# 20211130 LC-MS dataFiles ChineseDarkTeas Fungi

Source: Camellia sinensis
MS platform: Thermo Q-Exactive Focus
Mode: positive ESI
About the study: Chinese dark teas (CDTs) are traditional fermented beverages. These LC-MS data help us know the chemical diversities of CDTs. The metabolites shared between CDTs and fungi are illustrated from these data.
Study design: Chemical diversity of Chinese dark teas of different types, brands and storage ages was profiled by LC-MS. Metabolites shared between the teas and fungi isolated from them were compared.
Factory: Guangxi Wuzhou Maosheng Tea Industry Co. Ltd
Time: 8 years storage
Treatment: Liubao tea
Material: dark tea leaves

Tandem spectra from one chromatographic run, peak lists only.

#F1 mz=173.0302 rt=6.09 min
>30% | 99.0034 / 122.0194 / 150.0144
5-30% | 80.9927 / 97.0079 / 132.0036
<5% | 104.0088 / 126.9985

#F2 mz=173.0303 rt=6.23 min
>30% | 122.0195 / 150.0144
5-30% | 97.0079 / 99.0035 / 104.0089 / 132.0037
<5% | 80.9929 / 149.9787

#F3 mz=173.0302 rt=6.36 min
>30% | 99.0034 / 122.0194 / 150.0143
5-30% | 97.0078 / 132.0037
<5% | 80.9928 / 104.0088 / 126.9983

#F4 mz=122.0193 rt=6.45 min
>30% | 122.0193
5-30% | 56.9651 / 60.9867 / 70.0127 / 78.9971 / 79.0180 / 88.0232 / 97.0077 / 99.0034
<5% | 80.9927

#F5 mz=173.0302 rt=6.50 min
>30% | 99.0034 / 122.0194 / 150.0144
5-30% | 80.9929 / 97.0079 / 104.0086 / 132.0037
<5% | 126.9985

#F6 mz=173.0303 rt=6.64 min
>30% | 122.0194 / 150.0144
5-30% | 80.9926 / 97.0079 / 99.0035 / 104.0087 / 132.0037
<5% | 126.9981 / 173.0303

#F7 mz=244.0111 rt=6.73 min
>30% | 244.0115
5-30% | 120.0767 / 156.0390 / 157.0426 / 202.0447 / 203.0484
<5% | 91.0539 / 118.0655 / 119.0683

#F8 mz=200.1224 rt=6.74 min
>30% | 154.0420
5-30% | 118.0653 / 119.0732
<5% | 141.0106 / 165.0102 / 183.0209

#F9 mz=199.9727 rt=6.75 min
>30% | 119.0731 / 154.0420
5-30% | 118.0652
<5% | 137.0156 / 141.0102 / 165.0105 / 183.0212

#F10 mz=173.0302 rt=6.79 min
>30% | 122.0195 / 150.0144
5-30% | 99.0030 / 104.0090 / 132.0037
<5% | 60.9869 / 80.9927

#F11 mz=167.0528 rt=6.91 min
>30% | 84.9599
5-30% | 56.9652 / 102.9704 / 135.0317 / 144.0371
<5% | 111.0555 / 125.9862

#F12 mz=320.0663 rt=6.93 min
>30% | 84.9599 / 297.0510
5-30% | 56.9653 / 102.9703 / 279.0396 / 311.1028 / 315.0614
<5% | 232.0723

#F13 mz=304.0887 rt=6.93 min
>30% | 253.0782 / 271.0894 / 281.0732 / 299.0831
5-30% | 195.0887 / 235.0697 / 263.0630
<5% | 92.9322 / 120.0652

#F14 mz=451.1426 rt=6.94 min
>30% | 257.0628 / 451.1435
5-30% | 200.0419 / 275.0734
<5% | 122.0711 / 186.0622 / 239.0526 / 255.0672

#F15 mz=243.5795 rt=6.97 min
>30% | 232.0718
5-30% | 56.9654 / 214.0607 / 223.0673 / 241.0767
<5% | 84.9598 / 111.0555 / 127.0342 / 144.0373

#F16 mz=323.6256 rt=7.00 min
>30% | 303.1124 / 312.1180
5-30% | 110.0399 / 119.0453 / 158.0563 / 195.0883 / 253.0787
<5% | 149.0823

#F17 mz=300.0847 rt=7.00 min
>30% | 202.0367 / 277.0689
5-30% | 124.0150 / 300.0845
<5% | 59.0192

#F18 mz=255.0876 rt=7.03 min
>30% | 232.0720
5-30% | 56.9653 / 144.0367 / 159.9192 / 214.0611 / 223.0681 / 241.0775
<5% | 93.8824 / 98.8983

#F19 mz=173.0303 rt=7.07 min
>30% | 99.0035 / 122.0195 / 150.0145
5-30% | 80.9927 / 97.0079 / 104.0084 / 132.0039
<5% | 126.9984

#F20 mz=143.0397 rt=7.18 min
>30% | 70.0128 / 79.0180 / 88.0233 / 120.0239
5-30% | 56.9652 / 61.0076 / 78.9972 / 97.0078 / 114.1155
<5% | 60.9868 / 85.0762

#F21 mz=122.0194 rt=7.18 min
>30% | 79.0180 / 122.0194
5-30% | 56.9652 / 60.9868 / 70.0129 / 78.9972 / 88.0233 / 97.0079 / 99.0032
<5% | 80.9931 / 104.0090

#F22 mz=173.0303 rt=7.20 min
>30% | 99.0035 / 122.0195 / 150.0145
5-30% | 80.9927 / 97.0079 / 104.0089 / 132.0039
<5% | 173.0302

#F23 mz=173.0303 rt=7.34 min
>30% | 122.0195 / 150.0144
5-30% | 80.9927 / 97.0080 / 99.0035 / 104.0088 / 132.0037
<5% | 126.9983 / 149.9799

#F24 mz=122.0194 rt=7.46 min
>30% | 79.0180 / 122.0195
5-30% | 56.9652 / 70.0128 / 78.9972 / 88.0233 / 97.0078 / 99.0033
<5% | 60.9869 / 66.9330 / 80.9929 / 104.0087

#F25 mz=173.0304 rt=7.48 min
>30% | 99.0035 / 122.0195 / 150.0145
5-30% | 97.0079 / 132.0036
<5% | 80.9930 / 104.0090 / 126.9983

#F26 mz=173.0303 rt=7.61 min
>30% | 99.0035 / 122.0195 / 150.0145
5-30% | 97.0079 / 132.0037
<5% | 80.9929 / 104.0083 / 126.9985 / 173.0305

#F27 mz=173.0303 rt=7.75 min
>30% | 99.0035 / 122.0195 / 150.0145
5-30% | 97.0080 / 104.0088 / 132.0038
<5% | 80.9928 / 100.1122 / 126.9987

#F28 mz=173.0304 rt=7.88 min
>30% | 122.0195 / 150.0145
5-30% | 80.9930 / 97.0079 / 99.0035 / 104.0086 / 132.0039
<5% | 126.9985 / 149.9793 / 173.0306

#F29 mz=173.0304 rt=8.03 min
>30% | 122.0195 / 150.0145
5-30% | 97.0080 / 99.0036 / 104.0086 / 132.0039
<5% | 80.9928 / 126.9986 / 173.0308

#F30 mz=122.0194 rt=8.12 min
>30% | 79.0180 / 122.0194
5-30% | 56.9653 / 60.9868 / 78.9971 / 88.0234 / 97.0078
<5% | 70.0127 / 71.9095 / 90.0837 / 99.0033 / 104.0092

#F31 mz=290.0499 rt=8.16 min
>30% | 139.0391 / 140.0424 / 244.9976 / 263.0083
5-30% | 56.9653 / 78.0290 / 153.0183 / 163.0386 / 201.0079 / 268.0155
<5% | 83.8924

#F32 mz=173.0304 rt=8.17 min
>30% | 99.0035 / 122.0195 / 150.0145
5-30% | 97.0078 / 104.0085 / 132.0038
<5% | 80.9930 / 149.9788

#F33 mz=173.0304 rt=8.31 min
>30% | 122.0195 / 150.0145
5-30% | 97.0079 / 99.0035 / 104.0087 / 132.0038
<5% | 80.9931 / 100.1123 / 126.9983

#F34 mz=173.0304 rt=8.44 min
>30% | 122.0195 / 150.0145
5-30% | 80.9928 / 97.0079 / 99.0035 / 132.0037
<5% | 104.0086 / 126.9987 / 173.0300

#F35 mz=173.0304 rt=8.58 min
>30% | 122.0196 / 150.0146
5-30% | 97.0080 / 99.0035 / 104.0090 / 132.0039
<5% | 80.9930 / 126.9986 / 173.0303

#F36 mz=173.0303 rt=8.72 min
>30% | 99.0034 / 122.0195 / 150.0145
5-30% | 97.0081 / 132.0037
<5% | 80.9930 / 104.0087 / 126.9986

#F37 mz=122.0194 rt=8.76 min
>30% | 79.0181 / 97.0079 / 122.0195
5-30% | 56.9653 / 70.0127 / 78.9972 / 88.0234 / 99.0034
<5% | 60.9868 / 61.0075 / 80.9929 / 104.0089 / 120.0241

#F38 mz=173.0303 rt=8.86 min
>30% | 122.0194 / 132.0043 / 150.0144
5-30% | 80.9927 / 99.0035
<5% | 60.9869 / 97.0076 / 104.0091 / 108.9879 / 124.9803

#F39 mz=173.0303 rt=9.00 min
>30% | 99.0035 / 122.0195 / 150.0145
5-30% | 80.9928 / 97.0077 / 132.0039
<5% | 104.0087 / 126.9984

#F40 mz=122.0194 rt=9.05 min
>30% | 79.0181 / 122.0195
5-30% | 56.9652 / 70.0128 / 78.9973 / 88.0233 / 97.0078 / 99.0035
<5% | 60.9869 / 61.0077 / 80.9930 / 104.0088

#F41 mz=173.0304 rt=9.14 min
>30% | 122.0195 / 150.0145
5-30% | 97.0079 / 99.0035 / 132.0037
<5% | 80.9930 / 104.0087 / 173.0302

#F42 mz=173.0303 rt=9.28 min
>30% | 122.0195 / 150.0144
5-30% | 97.0078 / 99.0034 / 104.0088 / 132.0037
<5% | 80.9926

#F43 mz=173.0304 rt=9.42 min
>30% | 122.0195 / 150.0145
5-30% | 97.0079 / 99.0035 / 104.0087 / 132.0037
<5% | 80.9930 / 100.1123 / 149.9787 / 173.0305

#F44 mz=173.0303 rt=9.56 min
>30% | 99.0035 / 122.0195 / 150.0145
5-30% | 97.0078 / 104.0088 / 132.0037
<5% | 80.9929 / 100.1122 / 173.0307

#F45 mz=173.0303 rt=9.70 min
>30% | 122.0195 / 150.0145
5-30% | 97.0080 / 99.0035 / 104.0088 / 132.0038
<5% | 80.9931

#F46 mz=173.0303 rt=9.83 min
>30% | 99.0035 / 122.0195 / 150.0145
5-30% | 97.0078 / 104.0088 / 132.0038
<5% | 80.9929 / 126.9982

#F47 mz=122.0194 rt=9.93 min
>30% | 79.0181 / 122.0195
5-30% | 56.9653 / 78.9972 / 88.0233 / 97.0078 / 99.0034
<5% | 60.9869 / 70.0126 / 80.9931 / 81.9491 / 104.0090

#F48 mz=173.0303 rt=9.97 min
>30% | 122.0195 / 150.0145
5-30% | 80.9927 / 97.0079 / 99.0035 / 104.0088 / 132.0039
<5% | 100.1122 / 126.9984

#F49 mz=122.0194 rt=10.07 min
>30% | 79.0181 / 97.0078 / 122.0194
5-30% | 56.9652 / 70.0128 / 78.9971 / 88.0233 / 99.0035
<5% | 60.9868 / 80.9929 / 104.0090

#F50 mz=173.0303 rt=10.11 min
>30% | 99.0035 / 122.0195 / 150.0145
5-30% | 97.0079 / 104.0086 / 132.0039
<5% | 80.9927 / 173.0304

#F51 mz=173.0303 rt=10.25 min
>30% | 122.0194 / 150.0144
5-30% | 80.9927 / 97.0080 / 99.0034 / 104.0088 / 132.0037
<5% | 100.1121

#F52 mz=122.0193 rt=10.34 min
>30% | 79.0180 / 97.0078 / 122.0194
5-30% | 56.9652 / 70.0128 / 78.9973 / 88.0234 / 99.0035
<5% | 60.9868 / 80.9928 / 104.0090

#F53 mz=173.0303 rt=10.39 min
>30% | 122.0195 / 150.0144
5-30% | 97.0078 / 99.0034 / 104.0090 / 132.0038
<5% | 80.9930 / 126.9981

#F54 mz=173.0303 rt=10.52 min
>30% | 122.0195 / 150.0145
5-30% | 80.9930 / 99.0032 / 104.0087 / 132.0041
<5% | 100.1128 / 132.0733

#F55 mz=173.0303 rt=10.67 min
>30% | 99.0035 / 122.0195 / 150.0144
5-30% | 97.0078 / 132.0038
<5% | 80.9931 / 104.0088 / 126.9983

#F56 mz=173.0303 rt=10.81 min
>30% | 99.0034 / 122.0194 / 150.0144
5-30% | 80.9927 / 97.0077 / 104.0084 / 132.0037 / 173.0303
<5% | 100.1122

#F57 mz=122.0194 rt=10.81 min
>30% | 79.0181 / 122.0194
5-30% | 56.9653 / 60.9868 / 70.0128 / 78.9971 / 88.0234 / 97.0078 / 99.0036
<5% | 51.9528 / 87.8885

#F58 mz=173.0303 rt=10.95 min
>30% | 99.0034 / 122.0194 / 150.0144
5-30% | 97.0079 / 104.0090 / 132.0038
<5% | 80.9929 / 100.1123 / 173.0302

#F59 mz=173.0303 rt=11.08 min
>30% | 99.0035 / 122.0195 / 150.0145
5-30% | 80.9930 / 97.0077 / 104.0089 / 132.0038
<5% | 100.1124 / 173.0307

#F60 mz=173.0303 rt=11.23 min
>30% | 122.0193 / 150.0143
5-30% | 80.9931 / 99.0033 / 104.0088 / 132.0040
<5% | 60.9868

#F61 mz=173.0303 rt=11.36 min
>30% | 122.0194 / 150.0144
5-30% | 80.9930 / 97.0078 / 99.0034 / 104.0087 / 132.0037
<5% | 126.9981

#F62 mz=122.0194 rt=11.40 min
>30% | 56.9652 / 79.0180 / 122.0195
5-30% | 60.9869 / 70.0127 / 78.9971 / 88.0233 / 97.0078 / 99.0038
<5% | 61.9653 / 88.9690 / 104.0087

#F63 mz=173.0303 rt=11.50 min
>30% | 99.0035 / 122.0195 / 150.0144
5-30% | 80.9930 / 97.0079 / 104.0085 / 132.0037
